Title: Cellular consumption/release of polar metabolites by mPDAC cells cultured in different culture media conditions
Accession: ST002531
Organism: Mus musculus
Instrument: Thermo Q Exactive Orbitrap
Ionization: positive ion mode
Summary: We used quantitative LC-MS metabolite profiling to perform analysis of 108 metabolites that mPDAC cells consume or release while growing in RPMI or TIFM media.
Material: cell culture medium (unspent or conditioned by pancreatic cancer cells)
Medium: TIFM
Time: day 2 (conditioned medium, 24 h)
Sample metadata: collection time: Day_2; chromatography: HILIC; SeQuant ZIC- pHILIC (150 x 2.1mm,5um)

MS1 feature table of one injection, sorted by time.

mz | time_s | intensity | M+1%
296.157 | 628 | 3.3e5 | -
184.035 | 628 | 3.2e5 | -
70.065 | 628 | 3.1e5 | -
130.045 | 628 | 2.7e5 | -
148.109 | 628 | 2.5e5 | -
72.699 | 628 | 2.1e5 | -
79.115 | 628 | 1.7e5 | -
78.099 | 628 | 1.7e5 | -
159.489 | 629 | 7.3e5 | -
113.071 | 629 | 6.7e5 | -
119.065 | 629 | 6.6e5 | -
184.044 | 629 | 5.2e5 | -
364.166 | 629 | 4.8e5 | -
148.084 | 629 | 3.0e5 | -
146.713 | 629 | 2.0e5 | -
351.199 | 631 | 6.0e5 | -
116.071 | 631 | 3.9e5 | -
387.192 | 631 | 3.0e5 | -
169.134 | 631 | 2.6e5 | -
204.087 | 632 | 4.7e5 | -
204.124 | 632 | 3.4e5 | -
176.126 | 632 | 2.7e5 | -
142.292 | 632 | 1.8e5 | -
129.076 | 632 | 1.6e5 | -
70.065 | 633 | 5.1e5 | -
148.097 | 633 | 2.5e5 | -
165.114 | 633 | 2.3e5 | -
74.079 | 633 | 1.4e5 | -
206.124 | 634 | 4.1e5 | -
166.098 | 634 | 2.7e5 | -
137.046 | 634 | 2.5e5 | -
285.120 | 634 | 1.8e5 | -
148.074 | 634 | 1.6e5 | -
274.104 | 635 | 4.3e5 | -
193.134 | 635 | 2.1e5 | -
259.114 | 635 | 2.1e5 | -
123.041 | 635 | 2.1e5 | -
138.114 | 635 | 1.9e5 | -
346.101 | 635 | 1.9e5 | -
157.061 | 635 | 1.8e5 | -
186.088 | 635 | 1.6e5 | -
150.113 | 635 | 1.4e5 | -
150.086 | 636 | 3.8e5 | -
167.093 | 636 | 2.5e5 | -
180.160 | 636 | 2.4e5 | -
74.024 | 636 | 1.2e5 | -
178.009 | 638 | 5.0e5 | -
91.050 | 638 | 4.9e5 | -
177.062 | 638 | 3.5e5 | -
290.137 | 638 | 3.2e5 | -
438.071 | 638 | 3.0e5 | -
76.031 | 638 | 2.0e5 | -
182.023 | 639 | 7.2e5 | -
179.085 | 639 | 4.5e5 | -
120.048 | 639 | 4.4e5 | -
88.040 | 639 | 4.3e5 | -
296.213 | 639 | 3.3e5 | -
116.035 | 639 | 3.0e5 | -
391.285 | 639 | 2.0e5 | -
137.055 | 640 | 9.3e5 | -
175.072 | 640 | 3.6e5 | -
140.063 | 640 | 3.2e5 | -
76.076 | 640 | 2.2e5 | -
168.139 | 640 | 2.2e5 | -
337.042 | 640 | 2.1e5 | -
199.044 | 641 | 4.6e5 | -
162.613 | 641 | 4.2e5 | -
284.054 | 641 | 2.3e5 | -
178.123 | 641 | 1.7e5 | -
244.192 | 641 | 1.4e5 | -
222.113 | 641 | 9.0e4 | -
424.008 | 642 | 4.8e5 | -
325.171 | 642 | 2.4e5 | -
553.815 | 642 | 2.4e5 | -
127.087 | 642 | 2.0e5 | -
335.014 | 642 | 2.0e5 | -
130.087 | 642 | 1.5e5 | -
138.044 | 642 | 1.4e5 | -
154.045 | 642 | 1.3e5 | -
159.497 | 645 | 4.6e5 | -
192.033 | 645 | 3.1e5 | -
302.064 | 645 | 2.8e5 | -
753.779 | 645 | 2.6e5 | -
271.365 | 645 | 2.3e5 | -
85.201 | 645 | 1.6e5 | -
234.026 | 646 | 7.0e5 | -
283.154 | 646 | 3.7e5 | -
188.445 | 646 | 2.8e5 | -
213.090 | 646 | 2.7e5 | -
74.223 | 646 | 1.4e5 | -
75.486 | 646 | 1.3e5 | -
321.151 | 647 | 6.3e5 | -
637.994 | 647 | 3.8e5 | -
159.554 | 647 | 2.2e5 | -
469.810 | 647 | 2.1e5 | -
97.533 | 647 | 1.8e5 | -
445.061 | 647 | 1.7e5 | -
85.261 | 647 | 1.5e5 | -
158.611 | 647 | 1.5e5 | -
201.665 | 647 | 1.5e5 | -
